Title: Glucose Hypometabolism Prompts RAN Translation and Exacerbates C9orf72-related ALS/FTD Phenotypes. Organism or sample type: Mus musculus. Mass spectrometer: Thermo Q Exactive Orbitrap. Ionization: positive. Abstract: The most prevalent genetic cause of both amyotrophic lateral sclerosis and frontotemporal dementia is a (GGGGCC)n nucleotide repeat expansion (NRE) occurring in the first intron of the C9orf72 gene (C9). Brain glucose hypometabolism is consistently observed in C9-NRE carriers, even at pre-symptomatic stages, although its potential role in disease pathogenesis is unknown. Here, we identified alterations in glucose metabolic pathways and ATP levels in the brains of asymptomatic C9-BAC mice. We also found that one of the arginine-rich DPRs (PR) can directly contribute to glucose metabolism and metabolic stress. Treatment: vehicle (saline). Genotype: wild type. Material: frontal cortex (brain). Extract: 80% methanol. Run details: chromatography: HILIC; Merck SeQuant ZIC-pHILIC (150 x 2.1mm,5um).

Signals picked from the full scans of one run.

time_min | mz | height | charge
2.04 | 687.429 | 3.3e7 | 2
2.04 | 709.442 | 3.0e7 | 2
2.04 | 449.622 | 2.7e7 | 3
2.04 | 599.377 | 2.5e7 | 2
2.04 | 753.468 | 2.3e7 | 2
2.04 | 434.947 | 4.9e6 | 3
2.04 | 732.960 | 3.0e6 | -
2.04 | 524.336 | 3.0e6 | -
2.04 | 556.354 | 2.4e6 | 2
2.04 | 71.488 | 1.9e6 | -
2.04 | 843.025 | 1.9e6 | -
2.04 | 73.934 | 1.8e6 | -
2.04 | 76.380 | 1.5e6 | -
2.04 | 78.826 | 1.4e6 | -
2.04 | 562.106 | 1.4e6 | -
2.04 | 71.544 | 1.1e6 | -
2.04 | 83.717 | 1.1e6 | -
2.04 | 73.989 | 1.1e6 | -
2.07 | 621.390 | 3.2e7 | 2
2.07 | 555.351 | 1.3e7 | 2
2.07 | 732.458 | 8.6e6 | 1
2.07 | 511.325 | 6.0e6 | -
2.07 | 776.986 | 2.6e6 | -
2.07 | 641.739 | 1.3e6 | -
2.07 | 554.021 | 9.7e5 | -
2.07 | 546.673 | 8.8e5 | -
2.07 | 821.513 | 6.7e5 | -
2.09 | 577.364 | 2.1e7 | 2
2.09 | 509.661 | 2.4e6 | -
2.09 | 524.671 | 1.1e6 | -
2.09 | 219.173 | 6.5e5 | -
2.11 | 533.338 | 9.1e6 | 2
2.11 | 488.306 | 1.1e6 | -
2.11 | 306.262 | 6.8e5 | 1
2.11 | 502.981 | 6.7e5 | -
2.11 | 236.200 | 6.4e5 | -
2.11 | 316.319 | 6.3e5 | -
2.13 | 83.060 | 5.0e6 | -
2.13 | 511.827 | 2.9e6 | -
2.13 | 578.869 | 1.3e6 | -
2.13 | 473.631 | 1.0e6 | -
2.15 | 489.312 | 4.3e6 | 2
2.15 | 326.252 | 1.1e6 | 1
2.15 | 212.142 | 7.8e5 | -
2.15 | 401.260 | 7.4e5 | -
2.17 | 467.299 | 2.4e6 | 2
2.17 | 445.286 | 1.4e6 | 2
2.17 | 309.226 | 9.2e5 | 1
2.17 | 384.294 | 6.2e5 | -
2.19 | 81.044 | 1.6e6 | -
2.19 | 512.328 | 1.0e6 | 2
2.19 | 423.273 | 1.0e6 | 2
2.21 | 288.288 | 1.3e7 | 1
2.21 | 379.247 | 6.5e5 | -
2.23 | 251.184 | 6.2e6 | 1
2.23 | 268.211 | 6.5e5 | -
2.26 | 163.132 | 3.3e6 | -
2.26 | 273.166 | 6.1e5 | -
2.30 | 564.357 | 6.6e5 | 1
2.32 | 520.331 | 8.3e5 | 1
2.34 | 114.091 | 1.3e6 | -
2.34 | 476.304 | 1.2e6 | 1
2.36 | 432.278 | 1.5e6 | 1
2.40 | 388.252 | 2.1e6 | 1
2.40 | 193.143 | 1.1e6 | 1
2.47 | 344.226 | 2.3e6 | 1
2.53 | 300.200 | 1.8e6 | 1
2.58 | 83.060 | 5.6e6 | -
2.62 | 163.132 | 3.1e6 | -
2.62 | 239.148 | 1.6e6 | 1
2.64 | 256.174 | 1.6e6 | 1
2.66 | 83.060 | 5.4e6 | -
2.77 | 195.122 | 5.9e6 | 1
2.77 | 163.132 | 3.0e6 | -
2.77 | 114.091 | 1.7e6 | -
2.77 | 212.148 | 1.4e6 | 1
2.79 | 124.075 | 1.1e6 | 1
2.83 | 292.262 | 9.7e5 | 1
2.86 | 138.091 | 2.1e6 | 1
2.86 | 81.044 | 1.7e6 | -
2.90 | 244.190 | 6.3e5 | 1
2.92 | 83.060 | 5.0e6 | -
2.92 | 244.262 | 2.2e6 | 1
2.92 | 151.096 | 2.1e6 | 1
2.94 | 168.122 | 1.0e6 | 1
2.96 | 247.165 | 1.9e6 | 1
2.96 | 264.231 | 1.8e6 | 1
2.99 | 124.086 | 7.0e5 | 1
3.05 | 163.132 | 2.9e6 | -
3.14 | 250.215 | 6.1e5 | -
3.16 | 163.132 | 3.0e6 | -
3.45 | 164.081 | 6.9e5 | -
3.51 | 123.055 | 7.8e7 | 1
3.51 | 164.081 | 1.0e6 | 1
3.57 | 83.060 | 4.4e6 | -
3.57 | 114.066 | 2.1e6 | -
3.61 | 296.098 | 7.7e5 | -
3.70 | 153.065 | 2.5e6 | 1
3.74 | 163.132 | 2.8e6 | -
3.81 | 96.044 | 1.1e6 | 1
